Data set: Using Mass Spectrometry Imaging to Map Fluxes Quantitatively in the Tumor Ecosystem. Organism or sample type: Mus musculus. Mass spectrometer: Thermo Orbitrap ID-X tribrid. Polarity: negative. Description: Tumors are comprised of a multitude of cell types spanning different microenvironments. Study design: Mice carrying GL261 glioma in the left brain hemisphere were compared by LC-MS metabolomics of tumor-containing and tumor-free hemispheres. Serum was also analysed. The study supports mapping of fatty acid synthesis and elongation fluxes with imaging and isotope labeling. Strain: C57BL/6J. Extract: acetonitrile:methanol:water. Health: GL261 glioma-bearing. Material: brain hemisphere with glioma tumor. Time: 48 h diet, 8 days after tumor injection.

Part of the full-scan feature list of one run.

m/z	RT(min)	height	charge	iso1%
136.890	4.14	8.2e3	-	-
325.032	4.14	7.1e3	-	-
536.155	4.14	5.4e3	-	-
289.055	4.14	4.2e3	-	-
470.189	4.14	3.4e3	-	-
508.163	4.14	3.1e3	-	-
522.240	4.14	3.0e3	-	-
226.987	4.14	2.7e3	-	-
230.100	4.14	2.7e3	-	-
242.044	4.14	2.6e3	-	-
162.982	4.14	2.6e3	-	-
226.009	4.14	2.6e3	-	-
421.076	4.14	2.4e3	-	-
274.062	4.14	2.1e3	-	-
178.064	4.14	2.1e3	-	-
208.931	4.14	2.1e3	-	-
441.090	4.14	2.0e3	-	-
304.047	4.14	2.0e3	-	-
204.088	4.14	1.9e3	-	-
514.137	4.14	1.7e3	-	-
123.021	4.14	1.7e3	-	-
184.098	4.14	1.6e3	-	-
276.058	4.14	1.5e3	-	-
135.895	4.17	2.2e4	-	-
149.045	4.17	1.4e4	-	-
190.036	4.17	9.7e3	-	-
573.129	4.17	9.5e3	1	21
92.025	4.17	9.4e3	-	-
173.495	4.17	8.8e3	-	-
209.934	4.17	3.8e3	-	-
253.218	4.17	3.3e3	-	-
330.069	4.17	3.3e3	-	-
327.029	4.17	3.0e3	-	-
73.029	4.17	2.7e3	-	-
156.946	4.17	2.7e3	-	-
569.164	4.17	2.4e3	-	-
221.155	4.17	2.1e3	-	-
155.865	4.17	1.9e3	-	-
211.931	4.17	1.5e3	-	-
708.013	4.17	1.4e3	-	-
